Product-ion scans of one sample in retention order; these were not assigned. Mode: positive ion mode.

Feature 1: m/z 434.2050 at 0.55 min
112.0867(39),
149.0079(22),
189.0832(34),
194.0824(35),
208.1058(27),
213.1256(54),
214.1036(81),
231.0491(22),
232.1180(84),
272.1697(74),
273.1797(58),
279.1507(25),
314.1813(26),
319.1541(35),
326.1770(27),
337.1703(100),
340.0466(27),
340.1632(22),
344.1124(24),
398.2003(59),
414.1135(23),
416.2038(60)

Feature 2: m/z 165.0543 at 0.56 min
117.0800(61),
119.0445(43),
119.9431(48),
121.0647(37),
123.0450(93),
124.0070(31),
124.0482(100),
128.9397(52),
149.0481(87),
165.0569(84)

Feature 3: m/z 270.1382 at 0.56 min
120.0812(4),
141.0663(7),
165.1016(9),
170.0717(2),
183.1123(13),
210.1229(5),
211.1084(100),
212.1111(13),
228.1332(2)

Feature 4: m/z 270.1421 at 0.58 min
137.0481(3),
141.0649(15),
148.0741(3),
165.1038(13),
170.0693(2),
183.1123(7),
192.1136(2),
210.1229(6),
211.1072(100),
212.1092(22),
228.1351(2),
253.1313(3)

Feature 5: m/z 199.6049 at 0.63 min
97.0271(31),
104.0661(48),
107.0733(27),
112.0388(32),
112.0850(73),
114.0505(33),
116.0683(27),
126.0400(35),
143.0559(100),
149.0785(38),
150.0949(32),
153.0954(40),
153.9578(32),
158.9644(23),
176.0895(48),
187.0349(25),
187.0589(37),
189.0271(26),
191.0990(40),
197.1173(28)

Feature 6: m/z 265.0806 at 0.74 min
138.0921(6),
186.1152(14),
200.1251(5),
239.0485(5),
246.1289(12),
247.1326(5),
265.0774(100)

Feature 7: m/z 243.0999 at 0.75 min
86.0593(25),
126.0119(21),
141.0646(7),
144.0226(4),
169.0996(3),
195.0303(3),
197.0904(25),
198.0324(5),
198.0949(3),
225.0867(100),
226.0882(10),
227.0629(5),
243.0981(25)

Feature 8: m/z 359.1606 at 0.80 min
86.0569(8),
116.0649(8),
133.0834(8),
140.0716(8),
173.0854(12),
174.0934(9),
187.0838(7),
187.1069(100),
188.1138(17),
207.0684(8),
224.1119(14),
225.0853(7),
229.1207(16),
243.1563(9),
244.1267(14),
245.1634(7),
252.0901(18),
270.1160(10),
313.1494(9),
333.0308(8),
339.0116(7),
359.1559(67)

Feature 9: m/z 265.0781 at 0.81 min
80.9664(4),
86.0557(3),
97.0637(5),
111.0296(5),
126.0921(4),
134.0273(5),
157.0593(3),
161.1326(3),
175.0481(4),
175.0715(3),
186.0846(6),
187.0415(10),
192.0640(4),
206.0445(5),
217.0015(5),
228.1261(5),
265.0818(100)

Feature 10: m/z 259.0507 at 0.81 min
79.0555(4),
84.0793(6),
125.0038(10),
126.0112(100),
128.0110(5),
144.0246(6),
145.0251(5),
146.9937(8),
158.0159(6),
167.0401(4),
170.9916(9),
171.9980(5),
177.8235(7),
189.0149(10),
197.0903(22),
207.0198(7),
213.1283(11),
217.0160(6),
234.9590(8),
240.1380(6),
242.0586(7),
259.0497(63)

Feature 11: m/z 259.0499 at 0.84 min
89.0618(5),
104.1037(5),
125.0032(15),
125.9601(5),
126.0106(100),
126.9998(5),
127.0148(8),
130.0848(5),
140.9955(7),
143.8968(5),
144.0218(15),
156.0211(7),
171.0011(4),
175.1140(4),
197.0919(18),
207.0178(9),
213.0479(7),
226.1120(7),
227.0925(5),
241.0358(6),
257.2503(4),
259.0495(39)

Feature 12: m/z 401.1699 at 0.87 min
132.0674(21),
173.0933(18),
178.8689(10),
213.0840(11),
217.0318(10),
226.0661(11),
229.0798(11),
229.1190(100),
231.1005(8),
252.1017(40),
270.1024(17),
281.0495(9),
286.1238(10),
299.0577(20),
317.0621(9),
381.1236(16),
383.1189(8),
383.1524(17),
399.1192(9),
399.1865(9),
399.2741(11),
401.1683(16)

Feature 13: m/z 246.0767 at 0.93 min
88.0376(3),
99.0026(3),
125.0031(7),
126.0119(100),
127.0135(13),
128.0054(3),
144.0252(12),
146.0206(4),
195.0353(4),
198.0357(8),
227.0581(12),
246.0730(3)

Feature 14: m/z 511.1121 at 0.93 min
147.9966(10),
152.0669(8),
155.0442(8),
179.0178(6),
198.9949(5),
204.9796(7),
208.0377(7),
227.9849(10),
244.0918(8),
267.0512(100),
268.0599(13),
277.9002(5),
286.1469(17),
293.0774(6),
321.2115(11),
332.2287(5),
377.0792(8),
386.0652(9),
396.1230(6),
455.8397(6),
474.9278(7)

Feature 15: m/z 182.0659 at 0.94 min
75.9650(7),
84.9573(9),
97.0280(7),
97.9659(13),
113.9679(8),
135.0679(7),
136.0775(7),
141.9571(22),
153.0675(7),
159.9710(27),
165.0471(10),
165.0809(15),
166.0437(10),
166.8256(11),
167.0396(22),
177.9679(10),
182.0652(100)

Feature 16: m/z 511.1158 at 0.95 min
147.9894(7),
166.0075(4),
216.9323(5),
224.9843(4),
230.9966(5),
267.0515(100),
268.0575(16),
269.0533(12),
272.9578(4),
283.2678(3),
286.1501(6),
327.0108(4),
388.8581(3),
395.9590(3),
417.4066(5),
431.1688(3),
439.5402(6),
447.1358(5),
468.1300(3),
474.8008(3),
495.2070(5),
508.1784(8)

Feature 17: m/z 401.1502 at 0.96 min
127.0825(6),
132.0654(13),
145.0560(8),
155.0790(7),
162.9992(9),
165.0117(7),
207.0201(6),
224.1037(7),
229.1207(100),
231.1287(7),
238.0835(15),
240.9267(7),
242.0479(11),
253.9604(8),
270.1091(21),
271.1104(9),
286.1418(6),
288.0907(7),
299.0556(7),
300.0872(6),
305.1622(6),
383.1607(8)

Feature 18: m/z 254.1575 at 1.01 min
77.0043(8),
84.0797(13),
84.9627(7),
136.9131(9),
175.0909(8),
176.0414(8),
183.9103(7),
188.9831(6),
194.1333(10),
195.1148(16),
196.1083(7),
203.0663(7),
205.0630(9),
212.0034(8),
239.1414(7),
254.1614(100)

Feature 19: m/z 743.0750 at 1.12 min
122.0583(15),
258.0367(9),
286.1486(12),
312.8503(7),
354.9613(7),
367.1758(9),
367.9684(9),
389.4557(9),
411.7791(7),
456.9836(7),
458.4400(9),
462.0172(10),
500.4422(11),
506.4659(7),
540.0111(7),
569.4388(7),
628.1843(7),
632.6641(11),
641.0094(6),
644.0095(100),
644.9978(14),
663.3967(9)

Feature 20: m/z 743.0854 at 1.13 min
122.0568(12),
315.1234(10),
349.1147(9),
385.1607(5),
389.3747(8),
398.0295(5),
410.0827(9),
441.1754(6),
490.7949(7),
499.9950(5),
541.0297(9),
558.9111(7),
559.0479(5),
562.0008(6),
602.0203(8),
622.0171(6),
644.0101(100),
645.0187(19),
656.7646(6),
659.8917(7),
669.6205(7),
719.7953(7)

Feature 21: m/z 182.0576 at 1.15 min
81.9503(49),
90.9455(27),
107.0500(24),
113.9657(66),
115.9792(35),
135.9457(19),
137.0500(26),
141.9257(30),
141.9613(54),
145.0699(32),
154.0697(29),
159.9732(100),
162.9420(24),
163.9385(59),
165.0380(21),
177.9790(18)

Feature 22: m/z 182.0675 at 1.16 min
83.0520(9),
95.9730(6),
105.9357(8),
106.9416(7),
106.9925(9),
113.9620(5),
118.9440(9),
124.9725(5),
129.0996(8),
134.9414(14),
141.9549(10),
155.0526(7),
159.9659(6),
167.0460(6),
182.0688(100)

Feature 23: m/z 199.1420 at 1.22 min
100.0766(100),
101.0756(25),
136.9312(7),
153.9592(5),
154.0156(9),
154.9442(10),
158.9563(8),
166.0928(6),
174.9691(7),
177.0944(7),
180.0029(8),
186.0460(12)

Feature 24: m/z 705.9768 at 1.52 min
169.0475(8),
172.8448(11),
178.0652(9),
269.9310(8),
285.1157(6),
290.9427(8),
332.9260(7),
392.1250(6),
396.0590(7),
416.4096(8),
449.9935(6),
456.0107(8),
517.9822(7),
528.5483(7),
539.1736(9),
561.9947(12),
565.3495(10),
602.0165(23),
604.8276(8),
644.0148(100),
645.0209(14),
705.9796(76)

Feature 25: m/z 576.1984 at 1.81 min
87.0982(7),
116.0712(7),
189.0666(7),
227.0630(8),
229.0972(9),
235.0850(8),
249.1817(6),
306.1049(6),
309.3077(7),
321.1201(6),
343.4190(9),
344.1122(7),
353.9656(6),
361.7427(7),
383.8121(8),
390.1316(6),
507.1407(7),
515.1346(7),
526.9745(6),
573.2603(9),
573.2966(8),
576.1993(100)

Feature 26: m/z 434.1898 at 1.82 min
113.0224(7),
127.0885(6),
159.0608(8),
161.0060(7),
170.1006(8),
173.0905(8),
177.0903(9),
178.0116(9),
210.0319(10),
222.1589(6),
225.1817(6),
235.0570(6),
240.1724(7),
253.0404(6),
266.1074(9),
300.1403(6),
330.1679(7),
364.1227(6),
372.4066(8),
418.1503(6),
432.2041(10),
434.1887(100)

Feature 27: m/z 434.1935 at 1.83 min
99.0889(8),
134.0616(5),
145.1554(5),
159.0632(4),
162.9729(5),
164.0244(4),
168.1092(5),
169.0993(16),
174.0360(4),
198.8853(6),
222.1557(6),
233.8026(7),
235.1214(6),
273.0279(4),
291.1850(6),
296.9682(6),
323.1580(12),
325.0534(5),
346.1056(6),
367.0316(6),
389.1580(5),
434.1879(100)

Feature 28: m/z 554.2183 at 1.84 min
118.0854(9),
125.0706(5),
189.0874(28),
190.0800(5),
212.0627(15),
269.0461(5),
269.0887(19),
286.1409(100),
287.1510(7),
325.0108(5),
333.0932(5),
335.0835(5),
338.1488(6),
345.0569(6),
366.1456(22),
367.1259(5),
475.2014(6),
479.1948(7),
487.8506(5),
496.1222(5),
536.2089(7),
554.2202(62)

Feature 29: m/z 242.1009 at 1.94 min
86.0881(5),
130.0485(6),
131.0616(6),
134.0553(7),
144.0570(5),
156.0392(8),
178.0569(7),
185.0816(5),
201.1053(7),
211.7817(9),
219.2044(8),
221.0622(6),
221.1070(8),
233.0381(7),
240.0915(5),
242.1019(100)

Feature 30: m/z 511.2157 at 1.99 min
127.0830(7),
132.0667(13),
155.0874(9),
185.0862(7),
189.1275(9),
199.0891(8),
222.1197(8),
226.0813(20),
229.1175(100),
230.1242(17),
283.1052(13),
286.1397(32),
287.1395(18),
324.0106(8),
364.1193(8),
380.1489(14),
381.1671(10),
439.4307(8),
455.9837(7),
493.2188(14),
509.1901(8),
511.2133(41)

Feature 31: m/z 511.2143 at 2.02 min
127.0841(21),
155.0811(20),
156.0855(11),
179.0825(11),
211.1069(9),
213.1263(10),
219.0957(9),
226.0817(24),
228.0378(9),
229.0707(9),
229.1193(100),
230.1159(18),
252.9939(8),
259.0544(8),
279.1408(8),
283.1062(21),
286.1385(39),
287.1414(12),
380.1533(9),
381.1321(7),
410.1021(7),
511.2136(25)

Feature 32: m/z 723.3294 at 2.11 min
154.0791(7),
171.0785(15),
211.1080(11),
268.1290(21),
286.1396(23),
312.0494(7),
335.1762(7),
392.0825(6),
417.2073(7),
425.1277(7),
505.1911(6),
521.5074(7),
535.2399(9),
536.2225(7),
544.6544(6),
553.2664(32),
554.2767(7),
610.2918(7),
645.5869(6),
663.2455(7),
721.2332(7),
723.3309(100)

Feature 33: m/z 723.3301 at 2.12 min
128.0961(8),
143.0823(11),
155.0816(4),
171.0782(12),
189.0871(11),
205.0180(5),
211.1073(8),
268.1286(15),
286.1406(28),
287.1429(6),
313.1559(7),
335.1035(5),
343.1647(7),
344.1107(5),
388.1915(5),
421.1527(5),
456.2164(14),
470.2036(5),
553.2560(25),
554.2772(5),
610.2999(5),
723.3302(100)

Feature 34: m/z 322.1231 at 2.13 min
117.0547(3),
129.0438(5),
144.0576(3),
145.0653(8),
177.0560(3),
183.0658(3),
184.0744(23),
185.0811(6),
197.0798(9),
198.0841(3),
211.0621(12),
213.0779(100),
214.0776(11),
237.0789(5),
239.0993(6),
243.0885(9),
257.1104(3),
267.0877(10),
285.1011(5),
303.1073(22),
304.1151(4),
322.1234(15)

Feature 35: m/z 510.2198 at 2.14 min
86.0579(6),
127.0882(33),
155.0817(66),
183.0792(6),
189.0868(56),
197.0929(16),
224.9414(7),
225.0867(53),
229.1184(70),
231.0646(5),
254.1135(15),
286.1404(100),
287.1505(7),
297.1578(7),
325.1083(7),
329.0554(6),
341.1789(7),
349.0540(5),
351.1630(10),
492.2187(19),
508.1970(12),
510.2187(95)

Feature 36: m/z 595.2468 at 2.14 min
190.0615(7),
190.0822(5),
191.0641(7),
235.0825(88),
236.0733(5),
264.1065(5),
264.1292(5),
292.1048(47),
293.1055(11),
321.1153(7),
351.1617(5),
359.1476(7),
377.1960(22),
378.1941(7),
402.1208(6),
405.1905(14),
520.2161(9),
521.2017(5),
547.5360(6),
548.1646(8),
566.1884(6),
595.2452(100)

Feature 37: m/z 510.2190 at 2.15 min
86.0614(4),
127.0862(12),
132.0678(3),
137.0684(3),
155.0830(21),
179.0826(4),
189.0871(14),
197.0922(9),
225.0881(18),
229.1159(14),
236.1015(4),
254.1133(4),
286.1393(100),
287.1417(14),
325.1518(5),
351.1642(9),
379.1685(7),
446.2014(3),
492.2059(10),
493.2274(4),
508.2204(2),
510.2191(37)

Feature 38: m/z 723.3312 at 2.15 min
143.0819(7),
171.0781(21),
189.0869(4),
211.1062(6),
212.1073(4),
215.1378(4),
268.1224(9),
284.1237(4),
286.1394(19),
287.1405(5),
313.1559(3),
325.1511(5),
341.1397(3),
343.1596(3),
381.1791(4),
382.1365(3),
438.1976(6),
456.2089(8),
553.2654(32),
554.2711(9),
610.2766(7),
723.3300(100)

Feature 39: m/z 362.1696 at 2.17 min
86.0599(40),
86.0947(15),
116.0573(7),
143.0792(7),
144.0864(8),
155.0816(10),
171.0773(22),
177.0923(9),
183.0768(16),
189.0871(100),
189.1235(14),
190.0835(11),
211.1064(8),
248.0771(16),
267.0745(9),
268.1298(57),
286.1364(20),
323.6798(8),
324.6540(17),
325.1595(14),
341.1596(8),
343.1571(9)

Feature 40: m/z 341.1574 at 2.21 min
86.0951(18),
110.0630(5),
127.0860(5),
135.0507(5),
136.0623(5),
145.0612(5),
153.0602(5),
181.0562(11),
192.0767(20),
218.0912(6),
236.0785(4),
236.1058(12),
238.0868(6),
240.1090(6),
264.0984(7),
265.1052(6),
268.1323(5),
269.0933(4),
282.1112(14),
283.1133(7),
324.1248(5),
341.1577(100)

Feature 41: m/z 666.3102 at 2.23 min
171.0782(10),
229.1181(27),
268.1319(16),
286.1368(7),
343.1692(5),
365.1792(5),
367.0276(4),
381.1647(6),
399.1909(8),
438.1930(5),
439.2049(5),
496.2356(41),
497.2426(14),
498.2368(6),
504.0859(5),
526.2462(7),
526.7472(6),
535.2526(8),
553.2631(6),
586.2058(5),
622.0184(5),
666.3074(100)

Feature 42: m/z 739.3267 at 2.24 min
127.0885(6),
155.0821(9),
171.0730(6),
187.0723(10),
229.1179(34),
230.1225(7),
268.1291(6),
297.1670(4),
325.1508(7),
329.1463(7),
388.0577(4),
399.1841(11),
493.1949(5),
496.2401(19),
497.2410(5),
504.1844(4),
511.2172(6),
512.2213(5),
553.2590(14),
554.2706(6),
608.2780(7),
739.3269(100)

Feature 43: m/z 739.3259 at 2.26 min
127.0867(5),
141.0614(7),
159.0770(8),
183.0743(4),
211.1066(5),
229.1176(18),
251.1087(5),
260.1034(4),
268.1280(6),
269.1036(4),
286.1448(6),
295.1355(4),
313.1539(5),
341.1479(6),
399.1907(7),
496.2394(25),
497.2443(6),
511.2172(7),
553.2621(12),
554.2636(4),
632.0726(4),
739.3284(100)

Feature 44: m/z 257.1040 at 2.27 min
89.0580(11),
90.0658(2),
125.0688(1),
126.0145(1),
128.0714(2),
130.9992(2),
133.0862(8),
134.0937(2),
139.0470(2),
156.0609(2),
159.0726(2),
168.0815(3),
176.9399(2),
177.1110(2),
185.0828(60),
186.0858(16),
221.1389(2),
239.0389(2),
239.1490(28),
240.1480(8),
252.1539(2),
257.1022(100)

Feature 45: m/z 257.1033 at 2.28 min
86.0581(2),
89.0591(22),
107.0701(4),
132.0775(3),
133.0855(29),
134.0882(4),
147.0201(3),
148.0456(2),
151.0974(5),
155.0228(4),
177.1138(9),
185.0822(49),
186.0850(5),
195.1260(3),
198.1319(2),
239.1497(100),
240.1572(16),
257.1035(74)

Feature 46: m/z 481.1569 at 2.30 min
158.0934(9),
164.0310(9),
171.0660(26),
172.0760(11),
199.0622(58),
200.0673(13),
211.0664(9),
213.0782(56),
237.0746(12),
241.0669(15),
242.1477(8),
259.0828(10),
265.0707(19),
283.0872(18),
301.0930(75),
302.1043(14),
409.1005(11),
420.2484(9),
448.0123(8),
455.1436(15),
463.1423(42),
481.1546(100)

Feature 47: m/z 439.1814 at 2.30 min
86.0989(7),
155.0121(6),
158.1041(7),
201.0753(6),
213.0736(7),
214.9720(8),
258.1430(8),
281.1137(7),
322.0741(12),
325.1529(6),
326.1544(6),
327.1371(6),
354.1845(7),
357.1512(7),
366.1645(7),
380.1325(6),
394.1628(8),
395.1369(5),
402.0840(5),
422.1747(7),
436.6740(5),
439.1760(100)

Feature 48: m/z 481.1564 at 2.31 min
86.0944(9),
171.0677(62),
172.0684(27),
199.0600(66),
205.0998(19),
213.0770(88),
214.0798(20),
235.1416(10),
265.0761(12),
284.1568(14),
301.0869(39),
306.6832(12),
321.1679(10),
365.1630(14),
394.1479(10),
435.2413(11),
455.1505(14),
463.1504(38),
464.1531(19),
478.2328(11),
479.1278(10),
481.1537(100)

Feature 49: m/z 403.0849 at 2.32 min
100.0216(12),
107.0869(9),
125.0022(9),
126.0119(18),
143.0282(41),
145.0552(16),
165.9362(10),
171.0188(16),
191.0447(10),
195.0319(24),
201.0498(12),
202.0414(11),
202.0755(9),
221.0153(9),
229.9290(10),
286.1350(19),
300.1863(9),
347.1900(10),
356.0472(88),
357.0559(10),
358.0400(17),
403.0846(100)

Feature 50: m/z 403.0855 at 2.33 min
100.0226(11),
102.0199(6),
126.0118(17),
132.0683(6),
143.0269(49),
143.0821(7),
171.0203(24),
185.0921(6),
191.0453(6),
195.0297(7),
201.0459(10),
210.9866(6),
224.0617(10),
229.1135(7),
280.0876(6),
286.1383(10),
356.0488(71),
357.0526(12),
378.1492(7),
401.1608(11),
401.2050(12),
403.0842(100)

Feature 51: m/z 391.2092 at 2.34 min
116.0716(10),
120.0807(7),
157.9579(6),
181.0442(7),
205.1127(7),
212.1252(7),
229.1525(17),
230.1371(100),
231.1433(12),
241.1546(9),
248.1500(11),
274.1347(7),
307.1684(37),
309.1820(18),
310.1873(9),
355.1845(47),
357.2012(25),
371.2753(8),
373.1950(42),
375.2082(24),
389.2373(10),
391.2071(70)

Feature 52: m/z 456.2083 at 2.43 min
86.0966(41),
132.0665(100),
133.0452(6),
133.0680(12),
156.0843(8),
173.0592(6),
180.1045(6),
212.0693(13),
214.0484(8),
217.1074(7),
229.0902(6),
245.0126(8),
245.1540(7),
286.1444(7),
297.1548(57),
325.1483(55),
330.1201(7),
373.1834(6),
374.1814(8),
408.7112(6),
439.2106(7),
456.2086(22)

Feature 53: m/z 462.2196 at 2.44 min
122.0645(9),
122.0967(11),
159.0528(7),
187.1183(8),
189.0845(9),
215.0784(11),
250.1720(7),
252.0819(7),
257.0211(9),
270.1430(8),
285.1690(7),
286.1406(8),
299.1382(8),
301.1419(8),
329.1467(7),
337.1679(12),
357.0229(7),
379.7649(9),
406.1903(9),
446.2119(10),
448.6874(8),
462.2228(100)

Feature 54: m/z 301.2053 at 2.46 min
89.0600(33),
90.0609(2),
133.0860(21),
177.1123(14),
195.1199(4),
221.1375(5),
225.1250(2),
239.1485(3),
283.1751(100),
284.1783(12),
285.1762(2)

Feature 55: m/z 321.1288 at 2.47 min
245.0952(2),
261.1312(8),
319.1361(100)

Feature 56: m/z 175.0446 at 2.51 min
102.0165(5),
104.0320(4),
106.9978(3),
107.0178(4),
117.0417(5),
126.0429(4),
133.0332(14),
135.0522(5),
146.0076(4),
146.0408(20),
151.9344(2),
155.0479(17),
159.0303(3),
163.0292(4),
172.0311(5),
175.0449(100)

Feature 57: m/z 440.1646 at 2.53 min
84.0843(6),
85.1012(4),
111.0696(4),
116.0777(5),
149.0674(4),
154.0786(4),
163.1128(5),
180.0388(5),
189.0514(5),
190.0757(4),
193.0928(4),
201.0432(4),
213.1258(15),
224.1033(5),
239.1029(5),
272.0878(5),
295.0952(4),
295.1271(5),
324.1558(8),
346.0632(4),
421.2049(5),
440.1650(100)

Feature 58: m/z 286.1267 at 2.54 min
111.9574(7),
116.0683(11),
120.0462(7),
120.0761(7),
121.9930(5),
129.0455(6),
131.0646(7),
136.0730(6),
146.0748(9),
171.0646(11),
182.0948(10),
184.0865(6),
185.0835(18),
197.0815(59),
198.0863(8),
223.1006(6),
227.1339(9),
240.1272(34),
255.9578(9),
269.1049(19),
283.0429(6),
286.1283(100)

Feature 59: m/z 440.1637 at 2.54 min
116.0688(6),
130.0518(5),
178.0522(8),
187.1001(5),
189.0839(5),
204.1155(5),
211.0692(6),
213.1237(10),
215.1434(6),
232.1051(7),
238.1643(6),
261.1111(5),
262.0918(8),
267.1302(5),
324.1537(7),
329.0917(5),
358.0640(6),
359.1211(7),
415.1847(5),
415.9147(5),
423.7098(5),
440.1651(100)

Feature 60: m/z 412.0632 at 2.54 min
84.0834(7),
86.0945(6),
136.0720(13),
137.0800(18),
150.0392(7),
151.1037(11),
154.0835(6),
165.0674(18),
168.0466(28),
168.0880(6),
199.0949(6),
201.0432(5),
250.0989(5),
256.2360(6),
332.1066(100),
333.1172(8),
334.1054(10),
345.1030(6),
365.0483(6),
377.1940(5),
377.2614(6),
412.0635(76)

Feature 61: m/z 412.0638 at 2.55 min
84.0823(7),
112.0838(8),
116.0670(6),
126.1012(6),
136.0771(10),
137.0821(44),
165.0687(33),
168.0473(78),
196.0357(8),
197.0298(7),
228.0764(8),
253.9435(6),
294.0894(8),
299.0945(8),
299.1276(22),
331.8576(8),
332.1085(100),
333.1014(22),
339.7184(8),
359.1361(7),
410.1454(12),
412.0668(93)

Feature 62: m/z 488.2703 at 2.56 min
86.0976(20),
134.9709(10),
142.0881(10),
178.1146(10),
230.1146(12),
246.1128(10),
251.1286(11),
258.1528(11),
283.1720(10),
297.0941(10),
357.2098(26),
393.2036(14),
401.2111(13),
406.2332(14),
407.1937(30),
407.2405(10),
429.5110(16),
452.2379(21),
455.1803(19),
470.2545(10),
485.2316(10),
488.2688(100)

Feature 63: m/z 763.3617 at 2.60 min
127.0845(14),
156.0884(9),
165.1008(8),
183.1135(19),
211.1087(12),
222.1248(16),
229.1188(65),
268.1279(11),
325.1548(10),
399.1806(7),
405.1276(8),
496.2365(37),
497.2445(14),
497.6511(8),
507.2615(15),
535.2472(25),
553.2569(15),
554.2639(12),
632.3106(12),
642.2024(7),
761.3925(8),
763.3666(100)

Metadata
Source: Homo sapiens
Mass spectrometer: maXis
Study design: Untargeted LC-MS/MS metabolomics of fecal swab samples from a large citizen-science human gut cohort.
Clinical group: unhealthy (not otherwise specified)
Extract: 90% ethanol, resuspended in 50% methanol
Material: feces
Data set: AmericanGut3K dataset
